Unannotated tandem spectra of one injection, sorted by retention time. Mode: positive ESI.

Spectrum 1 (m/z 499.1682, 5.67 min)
m=98.9739;h=40
m=124.9921;h=82
m=133.0873;h=37
m=143.0015;h=28
m=161.0116;h=31
m=177.1106;h=35
m=191.0314;h=33
m=211.0705;h=28
m=233.0489;h=73
m=233.0764;h=31
m=241.0516;h=25
m=251.0613;h=51
m=254.0389;h=25
m=259.0683;h=55
m=277.0755;h=92
m=278.0762;h=32
m=307.0838;h=24
m=328.4073;h=25
m=346.9435;h=24
m=365.0987;h=63
m=374.8594;h=31
m=433.8196;h=27
m=437.1948;h=100
m=437.2350;h=38
m=453.1669;h=77
m=472.1692;h=32
m=489.1765;h=27
m=499.1659;h=25

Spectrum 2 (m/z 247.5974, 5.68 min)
m=98.9739;h=30
m=107.0862;h=81
m=108.0901;h=27
m=110.9759;h=39
m=119.0848;h=38
m=123.0389;h=23
m=124.9918;h=20
m=128.9889;h=13
m=135.0811;h=100
m=136.0825;h=17
m=136.9926;h=25
m=140.9877;h=32
m=141.0361;h=12
m=147.0381;h=13
m=150.0483;h=23
m=151.0543;h=13
m=154.0537;h=13
m=155.0022;h=19
m=158.9962;h=29
m=162.9369;h=12
m=166.9408;h=14
m=178.0555;h=32
m=185.0170;h=18
m=191.0365;h=20
m=203.0217;h=12
m=209.0518;h=24
m=214.9237;h=12
m=227.0639;h=14

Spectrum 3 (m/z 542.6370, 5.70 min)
m=102.0709;h=22
m=130.1260;h=22
m=133.0883;h=40
m=177.1195;h=25
m=188.1047;h=24
m=191.7706;h=25
m=210.1194;h=39
m=232.1287;h=23
m=285.7967;h=21
m=305.1638;h=22
m=306.1485;h=28
m=390.3521;h=23
m=395.9912;h=24
m=419.7433;h=25
m=437.2010;h=100
m=438.2034;h=37
m=442.4841;h=60
m=446.8784;h=29
m=447.8719;h=22
m=451.4926;h=59
m=467.3609;h=31
m=480.4819;h=36
m=498.5002;h=54
m=499.4965;h=45
m=504.5890;h=24
m=507.4997;h=66
m=519.0051;h=30
m=542.6382;h=37

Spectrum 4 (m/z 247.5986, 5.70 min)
m=98.9729;h=73
m=107.0860;h=93
m=108.0927;h=22
m=110.9750;h=61
m=114.0331;h=26
m=123.0398;h=26
m=125.0480;h=23
m=133.0482;h=24
m=133.1009;h=22
m=135.0821;h=100
m=136.0854;h=35
m=140.9880;h=38
m=147.0380;h=23
m=149.0504;h=23
m=155.0050;h=42
m=156.0455;h=22
m=167.0017;h=22
m=180.9478;h=25
m=191.0684;h=22
m=191.9442;h=25
m=200.9438;h=23
m=203.0211;h=43
m=211.0792;h=32
m=223.0410;h=22
m=231.9529;h=23
m=235.0670;h=28
m=238.9151;h=24
m=245.0603;h=23

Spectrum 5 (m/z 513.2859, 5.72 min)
m=102.0669;h=49
m=115.0757;h=53
m=118.0969;h=55
m=133.0896;h=68
m=144.0763;h=46
m=155.0949;h=52
m=166.0902;h=96
m=186.0809;h=55
m=188.1050;h=61
m=206.7815;h=53
m=221.1399;h=56
m=233.1304;h=65
m=235.1281;h=47
m=321.1838;h=60
m=371.9290;h=60
m=372.8315;h=56
m=400.9172;h=55
m=437.1945;h=96
m=440.8198;h=66
m=445.8315;h=65
m=446.8322;h=50
m=454.0379;h=49
m=466.1828;h=47
m=475.0463;h=58
m=475.2545;h=76
m=511.2315;h=52
m=511.2945;h=64
m=513.2847;h=100

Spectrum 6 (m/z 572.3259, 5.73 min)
m=102.0661;h=38
m=117.0891;h=31
m=133.0892;h=100
m=146.0864;h=35
m=155.0999;h=31
m=166.0931;h=32
m=188.1499;h=29
m=207.7872;h=38
m=210.1153;h=29
m=227.1076;h=33
m=232.1348;h=40
m=235.7632;h=34
m=235.7969;h=35
m=237.1434;h=36
m=294.8333;h=36
m=312.1988;h=40
m=344.9853;h=44
m=437.1989;h=62
m=464.3412;h=32
m=466.8233;h=41
m=469.5275;h=33
m=473.8022;h=36
m=498.5007;h=35
m=504.9467;h=35
m=533.6012;h=35
m=534.5993;h=43
m=543.2991;h=37
m=552.2889;h=31

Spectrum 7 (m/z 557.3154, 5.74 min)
m=119.0961;h=48
m=124.0808;h=55
m=133.0949;h=52
m=144.0785;h=67
m=155.1023;h=41
m=166.0907;h=100
m=177.1107;h=92
m=188.1037;h=57
m=191.7678;h=56
m=193.0681;h=48
m=210.1174;h=53
m=211.1196;h=42
m=254.1404;h=60
m=276.1560;h=49
m=279.8159;h=47
m=328.2162;h=48
m=405.7935;h=48
m=419.8976;h=42
m=430.8774;h=48
m=449.2417;h=52
m=459.3286;h=45
m=468.2390;h=41
m=475.8100;h=65
m=476.7873;h=41
m=492.8381;h=43
m=499.1737;h=67
m=507.4990;h=45
m=557.3140;h=45

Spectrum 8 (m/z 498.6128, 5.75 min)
m=102.0701;h=36
m=144.0785;h=76
m=146.0937;h=36
m=155.1023;h=30
m=166.0913;h=71
m=168.1141;h=33
m=177.0894;h=31
m=188.1064;h=29
m=192.0959;h=34
m=199.1211;h=37
m=210.1191;h=33
m=221.1528;h=32
m=236.1301;h=29
m=254.1500;h=36
m=359.9183;h=37
m=375.1986;h=47
m=387.8553;h=36
m=396.8471;h=32
m=401.8702;h=40
m=421.3466;h=34
m=421.8206;h=32
m=437.1941;h=100
m=438.1882;h=52
m=453.1641;h=33
m=459.9132;h=61
m=471.1689;h=64
m=496.9423;h=36
m=498.6089;h=97

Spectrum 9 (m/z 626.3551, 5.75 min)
m=131.0766;h=31
m=133.0848;h=100
m=153.1258;h=44
m=166.0919;h=47
m=177.1113;h=81
m=188.1065;h=50
m=210.1174;h=75
m=214.2471;h=38
m=215.2575;h=34
m=219.1791;h=31
m=247.0958;h=33
m=294.8385;h=47
m=309.2135;h=37
m=404.8480;h=37
m=415.2014;h=37
m=419.7630;h=38
m=437.1930;h=42
m=455.1454;h=32
m=490.8123;h=44
m=503.2710;h=32
m=522.1655;h=41
m=530.8235;h=32
m=534.8340;h=35
m=536.7457;h=50
m=569.3137;h=33
m=582.8023;h=39
m=622.3468;h=45
m=626.3585;h=36

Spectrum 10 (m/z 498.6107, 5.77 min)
m=133.0894;h=39
m=135.0805;h=24
m=136.0491;h=26
m=144.0765;h=36
m=146.0913;h=32
m=152.9904;h=25
m=155.0949;h=37
m=161.0978;h=28
m=166.0918;h=32
m=171.0010;h=25
m=177.1167;h=25
m=210.1116;h=29
m=233.1254;h=26
m=233.1790;h=31
m=239.0720;h=26
m=307.0916;h=28
m=314.1277;h=25
m=382.8586;h=26
m=386.8996;h=31
m=424.8548;h=34
m=437.1938;h=68
m=450.8883;h=38
m=455.1382;h=100
m=455.9950;h=31
m=471.9499;h=28
m=481.2738;h=38
m=496.9446;h=33
m=498.6061;h=29

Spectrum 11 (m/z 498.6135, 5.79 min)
m=133.0873;h=66
m=144.0763;h=88
m=166.0900;h=56
m=188.1021;h=49
m=198.9301;h=53
m=199.0958;h=49
m=210.1233;h=44
m=232.1318;h=41
m=254.1468;h=42
m=334.0758;h=49
m=339.2098;h=43
m=353.8689;h=51
m=365.0985;h=66
m=379.8660;h=71
m=382.8352;h=52
m=385.1283;h=42
m=394.8480;h=46
m=418.1906;h=52
m=436.8426;h=39
m=437.1931;h=72
m=438.8373;h=41
m=454.9331;h=39
m=455.1328;h=100
m=456.1404;h=46
m=458.3141;h=50
m=462.8200;h=44
m=489.1735;h=42
m=496.9473;h=39

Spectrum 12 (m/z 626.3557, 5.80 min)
m=102.0689;h=37
m=124.0818;h=39
m=133.0883;h=48
m=166.0984;h=43
m=177.1142;h=71
m=188.1062;h=38
m=199.1267;h=46
m=212.1359;h=41
m=218.0992;h=39
m=254.1436;h=35
m=265.1425;h=47
m=283.1817;h=50
m=287.1508;h=37
m=290.1432;h=39
m=320.1859;h=42
m=323.8465;h=61
m=437.2172;h=35
m=514.7925;h=51
m=520.8566;h=47
m=523.7629;h=33
m=525.2625;h=43
m=531.2408;h=37
m=547.7801;h=39
m=550.8306;h=35
m=582.9062;h=36
m=597.1864;h=39
m=607.0755;h=37
m=626.3613;h=100

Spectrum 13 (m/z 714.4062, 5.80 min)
m=102.0709;h=43
m=119.0852;h=40
m=120.0362;h=35
m=131.0698;h=34
m=133.0874;h=31
m=166.0894;h=34
m=177.1156;h=37
m=199.1295;h=45
m=207.7872;h=40
m=227.1826;h=28
m=236.1331;h=46
m=360.1902;h=29
m=415.8050;h=28
m=473.2435;h=31
m=477.1741;h=28
m=496.3125;h=38
m=557.3000;h=39
m=568.3386;h=33
m=582.0753;h=32
m=596.1218;h=31
m=602.2893;h=35
m=620.9574;h=39
m=629.2670;h=38
m=644.0201;h=35
m=648.8625;h=31
m=661.7312;h=33
m=670.0457;h=44
m=714.4011;h=100

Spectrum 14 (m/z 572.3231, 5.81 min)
m=102.0669;h=23
m=131.0721;h=20
m=133.0846;h=24
m=166.0899;h=100
m=168.1089;h=20
m=177.1159;h=24
m=178.1158;h=20
m=188.1006;h=33
m=196.0912;h=24
m=201.1171;h=22
m=221.1162;h=20
m=232.1235;h=26
m=235.7999;h=21
m=258.1537;h=25
m=276.1659;h=22
m=277.1888;h=23
m=289.1711;h=24
m=376.0703;h=24
m=391.3593;h=20
m=435.8531;h=25
m=437.1922;h=25
m=507.7859;h=29
m=517.1478;h=29
m=531.8006;h=25
m=538.1437;h=24
m=563.2969;h=22
m=570.6467;h=21
m=572.3298;h=45

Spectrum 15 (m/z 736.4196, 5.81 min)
m=133.0825;h=56
m=177.1132;h=73
m=182.0793;h=49
m=188.1007;h=62
m=232.1295;h=54
m=323.1771;h=35
m=327.2002;h=54
m=367.2041;h=83
m=416.2637;h=36
m=437.2038;h=92
m=437.4875;h=83
m=438.1996;h=71
m=544.8542;h=45
m=581.7680;h=35
m=595.5049;h=100
m=600.1031;h=49
m=606.7813;h=53
m=608.7782;h=43
m=633.7983;h=40
m=640.8019;h=58
m=642.8135;h=37
m=645.7384;h=45
m=650.3538;h=42
m=660.6514;h=49
m=664.7757;h=52
m=670.3651;h=48
m=672.7736;h=36
m=736.4236;h=51

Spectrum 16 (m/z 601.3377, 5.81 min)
m=124.0796;h=51
m=144.0768;h=89
m=166.0888;h=100
m=175.1324;h=49
m=177.1138;h=77
m=185.1157;h=40
m=188.1093;h=50
m=199.1154;h=46
m=210.1189;h=46
m=221.1221;h=46
m=232.1287;h=85
m=255.7929;h=39
m=258.1346;h=38
m=261.0975;h=50
m=279.8193;h=41
m=428.8226;h=38
m=436.7427;h=41
m=437.1912;h=68
m=444.8613;h=37
m=448.9381;h=38
m=469.2688;h=41
m=516.7912;h=41
m=525.7826;h=46
m=534.2036;h=41
m=557.3047;h=38
m=593.3456;h=51
m=599.3185;h=49
m=601.3448;h=51

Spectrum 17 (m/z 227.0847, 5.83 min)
m=97.1061;h=24
m=97.9919;h=37
m=107.0864;h=24
m=114.0340;h=23
m=115.9634;h=22
m=117.9326;h=22
m=123.0420;h=24
m=125.0547;h=25
m=133.0963;h=29
m=134.9510;h=23
m=135.0808;h=100
m=138.0504;h=23
m=140.9652;h=23
m=142.9785;h=22
m=143.9982;h=21
m=146.9175;h=25
m=156.9743;h=27
m=161.9629;h=23
m=162.0137;h=35
m=166.9600;h=27
m=167.9490;h=21
m=168.9437;h=23
m=179.9666;h=25
m=184.9749;h=24
m=192.9630;h=23
m=193.9595;h=22
m=200.9546;h=31
m=209.9879;h=24

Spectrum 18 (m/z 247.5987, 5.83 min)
m=94.9813;h=13
m=105.0276;h=16
m=107.0865;h=79
m=108.0879;h=13
m=110.9762;h=23
m=114.0371;h=19
m=123.0398;h=13
m=124.9909;h=36
m=132.0439;h=14
m=133.0423;h=33
m=134.0324;h=14
m=135.0803;h=100
m=136.0846;h=30
m=136.9899;h=20
m=140.9855;h=16
m=143.0394;h=17
m=169.0569;h=14
m=177.0084;h=18
m=186.0118;h=13
m=191.9111;h=14
m=196.9366;h=13
m=209.0505;h=18
m=220.9239;h=14
m=221.9308;h=13
m=222.9251;h=13
m=227.0612;h=19
m=231.9320;h=14
m=236.9271;h=13

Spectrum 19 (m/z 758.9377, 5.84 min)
m=133.0802;h=47
m=157.0840;h=69
m=189.0874;h=59
m=377.1324;h=52
m=437.1900;h=55
m=466.3160;h=60
m=477.2654;h=53
m=539.3309;h=54
m=594.7814;h=52
m=595.2378;h=80
m=595.7672;h=58
m=633.3174;h=67
m=633.8033;h=60
m=637.3907;h=81
m=642.0165;h=52
m=642.7934;h=48
m=652.0856;h=48
m=665.0374;h=63
m=665.6740;h=84
m=667.5803;h=65
m=669.6646;h=100
m=670.7259;h=60
m=684.2145;h=64
m=691.3389;h=57
m=694.8860;h=54
m=697.6956;h=54
m=721.0973;h=52
m=733.7433;h=58

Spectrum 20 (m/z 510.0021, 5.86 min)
m=101.9503;h=40
m=102.0669;h=47
m=124.0463;h=44
m=125.8415;h=44
m=133.0848;h=68
m=144.0764;h=46
m=155.0873;h=58
m=159.0357;h=56
m=166.0909;h=89
m=188.1021;h=100
m=190.1205;h=52
m=208.1431;h=40
m=309.1575;h=50
m=312.9236;h=44
m=342.8741;h=42
m=353.1767;h=62
m=375.2179;h=40
m=384.8705;h=56
m=406.9114;h=83
m=422.0413;h=47
m=438.1955;h=42
m=438.4121;h=45
m=466.0926;h=45
m=466.8362;h=48
m=471.2541;h=52
m=485.8251;h=42
m=508.2121;h=57
m=508.2994;h=63

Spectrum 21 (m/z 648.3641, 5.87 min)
m=133.0849;h=49
m=166.0945;h=30
m=177.1106;h=30
m=187.0949;h=26
m=188.1062;h=32
m=191.7733;h=30
m=210.1145;h=23
m=222.1265;h=35
m=298.1677;h=23
m=332.6841;h=23
m=354.1947;h=29
m=413.1471;h=26
m=437.1926;h=100
m=437.2212;h=44
m=439.1972;h=26
m=466.8362;h=23
m=483.1224;h=31
m=503.1192;h=28
m=522.2928;h=33
m=525.7963;h=29
m=537.7652;h=25
m=542.9883;h=27
m=547.2865;h=26
m=560.7773;h=32
m=566.7597;h=28
m=582.3250;h=23
m=604.0978;h=24
m=648.3661;h=35

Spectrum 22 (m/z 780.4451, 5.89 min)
m=104.1057;h=39
m=121.0807;h=34
m=133.0848;h=29
m=155.0999;h=33
m=177.1079;h=36
m=179.1079;h=39
m=185.1671;h=33
m=188.1116;h=35
m=199.1267;h=33
m=211.1023;h=38
m=262.1308;h=41
m=283.1650;h=47
m=365.1552;h=37
m=370.8820;h=36
m=372.2361;h=29
m=397.2793;h=36
m=437.1796;h=41
m=438.1906;h=31
m=440.1808;h=36
m=463.2483;h=31
m=597.8091;h=40
m=632.3661;h=33
m=676.8889;h=29
m=702.7037;h=31
m=711.8495;h=33
m=716.2050;h=37
m=734.0613;h=33
m=780.4507;h=100

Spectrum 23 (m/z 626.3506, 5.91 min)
m=102.0648;h=28
m=146.0913;h=27
m=155.0875;h=32
m=166.0920;h=100
m=177.1121;h=27
m=188.1042;h=42
m=189.1274;h=27
m=210.1168;h=30
m=210.2184;h=33
m=235.7816;h=33
m=235.8183;h=38
m=254.1430;h=28
m=276.1560;h=35
m=300.8232;h=41
m=353.2141;h=28
m=437.1963;h=32
m=438.1913;h=46
m=469.1395;h=24
m=474.7210;h=29
m=478.8450;h=26
m=522.2428;h=26
m=523.2939;h=24
m=523.7811;h=27
m=531.8741;h=35
m=553.2668;h=25
m=560.8198;h=24
m=567.2762;h=29
m=626.3538;h=51

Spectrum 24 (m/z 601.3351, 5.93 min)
m=102.0689;h=50
m=108.0927;h=57
m=133.0862;h=77
m=155.0999;h=43
m=166.0920;h=100
m=177.1159;h=59
m=190.1191;h=57
m=210.1203;h=53
m=213.7913;h=57
m=219.1298;h=63
m=221.1413;h=38
m=298.1815;h=83
m=382.1891;h=42
m=389.3854;h=52
m=435.2301;h=38
m=466.8705;h=41
m=469.8251;h=43
m=492.8690;h=47
m=495.0940;h=40
m=500.0393;h=65
m=513.8132;h=42
m=517.0663;h=39
m=520.8111;h=43
m=525.7963;h=51
m=539.1968;h=39
m=553.3324;h=43
m=562.6405;h=50
m=581.0578;h=48

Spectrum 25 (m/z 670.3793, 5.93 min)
m=117.0934;h=32
m=133.0881;h=50
m=146.1009;h=36
m=188.1089;h=38
m=210.1174;h=37
m=221.1340;h=34
m=254.1468;h=40
m=271.1617;h=40
m=276.1584;h=38
m=298.1746;h=41
m=405.2124;h=43
m=413.1390;h=42
m=437.2138;h=37
m=486.5141;h=47
m=505.7967;h=37
m=520.8202;h=33
m=524.2960;h=45
m=573.9938;h=38
m=586.6938;h=43
m=591.4130;h=33
m=594.2040;h=45
m=595.8109;h=36
m=596.4766;h=33
m=609.8000;h=40
m=623.1911;h=35
m=645.7839;h=34
m=667.6935;h=33
m=670.3725;h=100

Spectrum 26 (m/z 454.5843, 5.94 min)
m=133.0871;h=69
m=166.0887;h=65
m=177.1185;h=67
m=188.0571;h=71
m=188.0966;h=81
m=196.0968;h=73
m=223.1570;h=86
m=228.0714;h=70
m=252.8730;h=67
m=259.9443;h=63
m=273.1316;h=66
m=301.3757;h=61
m=302.8874;h=61
m=310.2327;h=96
m=320.9092;h=82
m=329.4071;h=61
m=353.8727;h=80
m=368.8746;h=70
m=378.1380;h=76
m=388.8944;h=61
m=395.3459;h=73
m=405.7094;h=72
m=409.2486;h=100
m=414.8681;h=64
m=416.9827;h=71
m=421.3629;h=61
m=452.2078;h=70
m=452.7158;h=82

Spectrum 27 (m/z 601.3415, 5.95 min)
m=133.0854;h=64
m=144.0807;h=69
m=166.0883;h=100
m=177.1128;h=91
m=179.1159;h=59
m=188.1040;h=64
m=210.1189;h=62
m=232.1217;h=59
m=276.1527;h=71
m=411.4660;h=61
m=419.8323;h=69
m=427.2127;h=54
m=450.8123;h=57
m=457.8242;h=55
m=461.2928;h=68
m=466.2773;h=57
m=470.8394;h=73
m=485.1576;h=50
m=499.3231;h=70
m=502.4677;h=50
m=513.2900;h=53
m=533.7943;h=61
m=539.3170;h=54
m=541.2784;h=62
m=545.4443;h=51
m=546.3232;h=55
m=577.3076;h=67
m=601.3391;h=70

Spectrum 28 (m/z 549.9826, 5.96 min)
m=133.0878;h=71
m=134.0854;h=48
m=144.0776;h=63
m=146.0937;h=48
m=155.1039;h=48
m=166.0868;h=48
m=168.1115;h=48
m=175.0850;h=46
m=188.1030;h=100
m=199.1323;h=52
m=232.1317;h=48
m=239.1489;h=46
m=254.1433;h=54
m=276.1593;h=54
m=278.0078;h=52
m=328.1657;h=57
m=396.8550;h=52
m=413.1592;h=46
m=437.1964;h=76
m=449.3598;h=48
m=466.9007;h=48
m=470.3170;h=48
m=496.3036;h=65
m=510.8266;h=59
m=519.0277;h=50
m=527.9936;h=51
m=528.2909;h=58
m=528.8674;h=48

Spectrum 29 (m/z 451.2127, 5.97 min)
m=117.0912;h=10
m=145.0180;h=10
m=165.0088;h=10
m=214.9189;h=10
m=233.0666;h=9
m=240.1225;h=10
m=246.9707;h=11
m=251.0852;h=9
m=263.1629;h=9
m=265.9825;h=12
m=277.1080;h=9
m=281.0591;h=9
m=296.9044;h=9
m=303.1195;h=15
m=312.9447;h=10
m=315.1596;h=10
m=331.9077;h=11
m=334.8573;h=9
m=334.8856;h=11
m=339.6572;h=9
m=341.2509;h=10
m=350.1760;h=9
m=357.1486;h=10
m=359.8654;h=10
m=372.9891;h=9
m=379.1022;h=9
m=444.1522;h=11
m=451.2127;h=100

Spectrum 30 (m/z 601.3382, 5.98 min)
m=155.1073;h=49
m=166.0928;h=100
m=168.1012;h=42
m=177.1173;h=49
m=188.1007;h=40
m=210.1145;h=54
m=254.1404;h=36
m=287.1778;h=60
m=287.2317;h=40
m=298.1642;h=45
m=305.1568;h=32
m=339.1768;h=57
m=419.7426;h=41
m=427.1592;h=51
m=430.9394;h=35
m=451.1956;h=35
m=462.5460;h=44
m=469.2645;h=40
m=486.8038;h=49
m=490.1291;h=32
m=493.9787;h=47
m=494.8239;h=35
m=496.8181;h=36
m=497.2440;h=38
m=509.7701;h=43
m=511.2900;h=45
m=562.7491;h=32
m=601.3422;h=45

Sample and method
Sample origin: Homo sapiens
MS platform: maXis
Preparation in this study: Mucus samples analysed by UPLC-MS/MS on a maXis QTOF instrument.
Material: sinus mucus
Study: CF sinusitis samples
